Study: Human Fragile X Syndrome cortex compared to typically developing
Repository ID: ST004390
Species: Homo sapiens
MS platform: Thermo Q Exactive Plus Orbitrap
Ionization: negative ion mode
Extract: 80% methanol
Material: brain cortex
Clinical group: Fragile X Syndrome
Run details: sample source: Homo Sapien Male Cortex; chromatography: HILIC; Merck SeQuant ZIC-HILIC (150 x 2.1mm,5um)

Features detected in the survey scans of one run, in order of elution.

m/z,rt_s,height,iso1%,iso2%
95.024,168,6.9e4,-,-
187.062,168,6.0e4,-,-
158.081,168,5.2e4,-,-
135.055,168,5.1e4,-,-
127.050,168,4.9e4,-,-
123.019,168,4.6e4,-,-
94.029,168,4.4e4,-,-
166.061,168,4.3e4,-,-
100.039,168,4.1e4,-,-
216.089,168,3.9e4,-,-
243.100,168,3.0e4,-,-
188.986,169,3.0e5,7,-
189.131,169,4.4e4,-,-
722.688,169,3.0e4,-,-
719.367,171,3.1e4,-,-
98.948,172,6.5e4,-,-
162.957,174,3.5e4,-,-
100.945,174,3.0e4,-,-
101.060,175,2.1e5,-,-
946.013,175,5.2e4,-,-
119.024,175,5.0e4,-,-
183.067,175,4.4e4,-,-
216.089,175,4.3e4,-,-
158.071,175,3.5e4,-,-
621.797,175,3.5e4,-,-
203.093,175,3.2e4,-,-
100.984,177,2.9e4,-,-
147.067,178,9.4e4,-,-
172.062,178,5.9e4,-,-
202.073,178,5.1e4,-,-
184.062,178,5.0e4,-,-
190.044,178,4.0e4,-,-
214.073,178,3.7e4,-,-
152.046,178,3.0e4,-,-
166.061,178,3.0e4,-,-
133.059,178,2.9e4,-,-
621.546,178,3.4e4,40,-
142.050,179,2.1e5,-,-
91.029,179,2.0e5,-,-
178.050,179,1.5e5,-,-
136.051,179,1.1e5,-,-
123.055,179,9.7e4,-,-
162.066,179,8.9e4,-,-
177.077,179,5.9e4,-,-
135.030,179,3.3e4,-,-
212.094,179,2.9e4,-,-
188.092,181,2.6e5,-,-
115.075,181,2.3e5,11,-
148.043,181,1.9e5,-,-
202.054,181,1.1e5,-,-
133.086,181,6.8e4,-,-
316.151,181,4.2e4,-,-
191.053,181,3.9e4,-,-
186.114,181,3.6e4,-,-
143.107,182,2.2e5,-,-
117.055,182,2.0e5,-,-
213.143,182,3.5e4,-,-
84.044,182,3.2e4,-,-
235.109,183,4.8e4,-,-
192.049,184,2.4e5,-,-
144.045,184,7.4e4,-,-
192.981,184,4.3e4,-,-
603.784,184,3.4e4,-,-
170.081,185,1.3e5,-,-
188.035,185,8.5e4,-,-
212.036,185,6.1e4,-,-
96.008,185,3.7e4,-,-
206.046,185,2.8e4,-,-
145.051,187,2.7e5,-,-
107.024,187,7.3e4,-,-
611.043,187,5.7e4,-,-
275.104,187,3.9e4,-,-
108.055,187,3.9e4,-,-
131.035,188,2.2e5,-,-
157.051,188,1.8e5,-,-
198.078,188,8.5e4,-,-
160.051,188,6.8e4,-,-
173.046,188,6.1e4,-,-
225.089,188,5.5e4,-,-
380.147,188,5.4e4,25,-
161.082,188,5.0e4,-,-
237.090,188,4.5e4,-,-
200.094,188,4.4e4,-,-
201.077,188,4.3e4,-,-
119.060,188,4.2e4,-,-
147.030,188,4.2e4,-,-
89.013,188,4.0e4,-,-
228.089,188,3.6e4,-,-
201.113,188,3.2e4,-,-
945.510,188,3.1e4,51,-
204.088,188,3.1e4,-,-
158.071,188,3.1e4,-,-
239.105,188,3.0e4,-,-
174.067,188,3.0e4,-,-
164.046,188,3.0e4,-,-
610.792,190,5.2e4,53,-
126.091,190,3.7e4,-,-
364.020,190,3.2e4,9,-
174.022,191,6.4e4,-,-
604.035,191,4.1e4,52,-
130.032,191,2.9e4,-,-
133.040,192,5.0e4,-,-
203.049,192,4.6e4,-,-
248.080,192,3.0e4,-,-
117.055,194,2.4e5,-,-
90.008,194,2.2e5,-,-
91.029,194,1.7e5,-,-
82.028,194,1.4e5,-,-
131.035,194,1.2e5,-,-
151.050,194,1.1e5,-,-
92.024,194,1.1e5,-,-
82.040,194,1.1e5,-,-
186.078,194,9.6e4,-,-
122.035,194,8.8e4,-,-
124.050,194,7.8e4,-,-
175.062,194,7.1e4,-,-
110.035,194,6.8e4,-,-
138.066,194,6.2e4,-,-
114.018,194,5.3e4,-,-
188.939,194,4.6e4,-,-
265.120,194,4.5e4,-,-
96.055,194,4.4e4,-,-
100.039,194,3.8e4,-,-
201.077,194,3.3e4,-,-
97.039,194,3.1e4,-,-
611.545,194,3.0e4,-,-
135.055,194,2.9e4,-,-
169.061,194,2.8e4,-,-
146.027,195,3.1e5,-,-
87.044,195,2.2e5,-,-
258.921,197,5.8e4,-,-
100.984,198,4.2e4,-,-
772.434,198,3.1e4,-,-
201.124,200,1.4e5,-,-
221.093,200,4.6e4,-,-
162.958,200,3.0e4,-,-
125.035,201,7.8e4,-,-
122.966,201,3.2e4,-,-
210.078,201,3.0e4,-,-
161.082,201,2.9e4,-,-
132.056,203,2.7e5,10,-
114.055,203,2.2e5,-,-
145.051,203,2.2e5,-,-
92.024,203,1.2e5,-,-
81.044,203,9.5e4,-,-
150.066,203,9.3e4,-,-
230.013,203,8.8e4,-,-
82.040,203,8.5e4,-,-
186.078,203,6.8e4,-,-
86.023,203,5.5e4,-,-
138.066,203,5.2e4,-,-
114.018,203,4.7e4,-,-
144.056,203,4.2e4,-,-
177.077,203,4.2e4,-,-
172.062,203,4.1e4,-,-
108.055,203,3.6e4,-,-
136.996,205,3.8e4,-,-
114.055,207,2.8e5,-,-
143.107,207,2.3e5,-,-
131.035,207,8.8e4,-,-
113.034,207,5.0e4,-,-
204.913,207,3.5e4,-,-
206.046,207,2.9e4,-,-
172.957,208,1.1e5,-,-
336.899,211,3.1e4,-,-
115.075,214,2.1e5,-,-
162.958,214,3.6e4,-,-
83.024,216,2.8e5,-,-
131.035,216,7.8e4,-,-
167.057,216,6.6e4,-,-
149.046,216,5.3e4,-,-
95.024,216,5.1e4,-,-
134.071,216,3.0e4,-,-
231.135,217,1.7e5,-,-
718.697,217,4.7e4,-,-
154.946,219,7.8e4,-,-
709.353,219,3.4e4,-,-
709.019,220,7.7e4,-,-
164.115,220,4.7e4,-,-
128.034,221,2.5e5,-,-
168.049,221,4.8e4,-,-
147.067,221,4.4e4,-,-
255.089,222,1.0e5,-,-
88.039,223,2.8e5,-,-
145.051,223,1.3e5,-,-
131.035,223,8.7e4,-,-
189.077,223,5.0e4,-,-
198.078,223,4.2e4,-,-
184.062,223,2.9e4,-,-
227.067,223,2.8e4,-,-
175.115,224,4.6e4,-,-
71.012,224,3.2e4,-,-
121.040,226,1.9e5,-,-
134.046,226,1.9e5,-,-
168.066,226,1.4e5,-,-
227.997,226,3.7e4,-,-
118.050,226,3.2e4,-,-
252.107,226,3.2e4,-,-
199.097,226,3.0e4,-,-
150.055,227,4.6e4,-,-
177.022,229,2.5e5,-,-
133.991,229,1.7e5,-,-
193.036,230,4.2e4,-,-
292.131,230,3.0e4,-,-
121.028,233,2.6e5,-,-
112.022,233,2.3e5,-,-
130.040,233,9.5e4,-,-
121.051,233,7.2e4,-,-
610.792,233,2.9e4,-,-
109.040,235,2.9e5,-,-
145.051,235,1.9e5,-,-
191.082,235,1.8e5,12,-
92.024,235,1.1e5,-,-
123.055,235,1.1e5,-,-
157.051,235,8.7e4,-,-
186.077,235,6.5e4,-,-
114.018,235,5.5e4,-,-
227.140,235,9.5e4,-,-
251.104,236,2.1e5,-,-
111.014,236,4.8e4,-,-
148.043,236,3.9e4,-,-
219.081,236,3.9e4,-,-
114.055,237,2.7e5,-,-
131.035,237,8.9e4,-,-
133.001,237,7.4e4,-,-
213.088,237,5.2e4,-,-
165.018,237,4.4e4,-,-
111.023,237,4.4e4,-,-
611.043,237,4.1e4,-,-
166.065,237,2.9e4,-,-
187.061,237,2.8e4,-,-
84.008,237,2.8e4,-,-
124.050,239,4.9e4,-,-
122.024,239,4.9e4,-,-
86.023,239,3.6e4,-,-
103.039,240,3.1e5,-,-
112.016,240,6.1e4,-,-
172.994,240,5.5e4,-,-
287.125,240,4.4e4,-,-
158.045,240,4.0e4,-,-
139.006,240,3.7e4,-,-
604.035,240,3.6e4,-,-
188.968,240,3.0e4,-,-
115.075,242,2.5e5,7,-
143.107,242,2.2e5,12,-
252.088,242,2.1e5,-,-
267.146,242,1.5e5,12,-
212.002,242,1.4e5,-,-
151.012,242,7.6e4,-,-
136.990,242,3.7e4,-,-
170.081,242,2.9e4,-,-
107.024,243,4.3e4,-,-
155.070,243,3.3e4,-,-
173.045,243,3.2e4,-,-
96.008,243,3.2e4,-,-
151.050,245,1.3e5,-,-
115.039,245,5.3e4,-,-
278.115,245,4.0e4,-,-
253.091,245,3.6e4,-,-
211.091,245,3.5e4,-,-
111.016,245,3.2e4,-,-
199.133,245,2.9e4,-,-
121.028,246,2.5e5,-,-
234.077,246,8.3e4,14,-
218.122,246,7.8e4,-,-
288.157,246,4.3e4,-,-
135.049,246,3.5e4,-,-
132.011,248,1.6e5,-,-
138.019,249,3.8e4,-,-
132.867,249,2.8e4,-,-
271.045,250,5.4e4,-,-
162.022,250,5.3e4,-,-
218.113,250,4.1e4,-,-
135.030,252,2.1e5,-,-
277.081,252,5.6e4,12,-
225.088,252,5.3e4,-,-
124.039,252,3.3e4,-,-
95.024,252,2.9e4,-,-
132.011,253,2.3e5,-,-
160.061,253,1.5e5,-,-
174.022,253,7.6e4,-,-
165.066,253,7.2e4,-,-
183.077,253,4.9e4,-,-
90.008,255,2.1e5,-,-
237.088,255,6.2e4,-,-
318.167,255,3.6e4,-,-
74.992,255,3.1e4,-,-
121.028,256,2.5e5,-,-
255.099,256,2.0e5,16,-
207.077,256,1.5e5,-,-
151.050,256,1.4e5,-,-
96.044,256,6.2e4,-,-
218.113,256,5.9e4,-,-
249.091,256,3.4e4,-,-
436.230,256,3.2e4,-,-
919.487,256,3.1e4,-,-
258.146,258,2.0e5,12,-
181.061,258,3.0e4,-,-
323.080,258,2.9e4,-,-
130.050,259,1.2e5,-,-
221.093,259,8.7e4,-,-
213.124,259,6.8e4,-,-
155.045,259,6.8e4,-,-
238.108,259,6.2e4,-,-
392.069,259,5.5e4,-,-
226.089,259,3.6e4,-,-
118.050,259,3.0e4,-,-
114.055,261,2.2e5,-,-
189.033,261,2.0e5,-,-
227.049,261,1.1e5,14,-
459.197,261,4.3e4,-,-
145.086,261,3.5e4,-,-
400.055,262,1.1e5,-,-
83.024,262,7.6e4,-,-
267.074,262,7.0e4,16,-
132.056,263,2.4e5,-,-
130.050,263,2.4e5,-,-
160.061,263,1.8e5,-,-
131.035,263,1.6e5,-,-
171.067,263,1.4e5,-,-
130.040,263,1.3e5,-,-
157.051,263,1.3e5,-,-
120.056,263,1.3e5,-,-
145.051,263,1.2e5,-,-
121.051,263,1.0e5,-,-
148.051,263,9.3e4,-,-
105.045,263,8.8e4,-,-
134.035,263,8.5e4,-,-
186.077,263,7.4e4,-,-
218.113,263,6.1e4,-,-
150.066,263,5.2e4,-,-
214.071,263,3.0e4,-,-
149.071,263,2.9e4,-,-
121.028,266,2.5e5,-,-
218.114,266,7.6e4,-,-
321.081,266,6.7e4,-,-
122.966,266,3.2e4,-,-
240.085,268,1.7e5,-,-
210.088,269,3.1e5,-,-
137.035,269,7.3e4,-,-
218.094,269,7.0e4,-,-
96.976,269,6.1e4,-,-
322.077,269,2.3e5,-,-
107.035,271,2.8e5,-,-
132.056,271,2.3e5,-,-
83.024,271,1.9e5,-,-
131.035,271,6.6e4,-,-
262.067,271,6.0e4,15,-
236.093,271,3.0e4,-,-
195.033,272,6.3e4,-,-
112.039,273,5.1e4,-,-
112.046,273,4.2e4,-,-
456.236,273,3.9e4,28,-
170.081,273,3.1e4,-,-
251.079,273,3.1e4,-,-
444.204,274,2.8e4,-,-
130.086,275,2.6e5,-,-
115.075,275,2.2e5,-,-
445.200,275,1.1e5,-,-
110.975,276,2.6e5,-,-
146.081,276,2.5e5,-,-
244.100,276,6.5e4,-,-
160.006,276,4.6e4,-,-
148.043,276,4.3e4,-,-
121.028,278,2.5e5,-,-
73.028,278,2.2e5,-,-
176.038,278,1.1e5,-,-
281.099,278,1.0e5,-,-
219.101,278,6.2e4,-,-
199.097,278,3.7e4,-,-
91.029,279,9.3e4,-,-
112.039,279,6.5e4,-,-
113.047,279,6.2e4,-,-
92.024,279,4.6e4,-,-
105.045,279,4.1e4,-,-
112.054,279,4.1e4,-,-
220.178,279,3.5e4,-,-
113.054,281,2.7e5,-,-
144.066,281,1.2e5,-,-
470.159,281,6.8e4,26,-
164.057,281,3.1e4,-,-
89.042,281,3.1e4,-,-
142.050,282,1.8e5,-,-
112.053,282,1.1e5,-,-
222.991,282,3.8e4,-,-
717.694,282,3.2e4,-,-
110.957,282,2.8e4,-,-
82.953,284,8.7e4,-,-
110.999,284,7.2e4,-,-
164.063,284,6.6e4,-,-
103.998,284,4.0e4,-,-
484.155,284,3.1e4,-,-
148.006,285,9.7e4,-,-
131.053,285,4.2e4,-,-
164.080,285,2.9e4,-,-
305.037,285,4.7e4,-,-
109.040,286,3.1e5,-,-
83.024,286,3.0e5,-,-
145.051,286,2.2e5,-,-
115.075,286,2.1e5,-,-
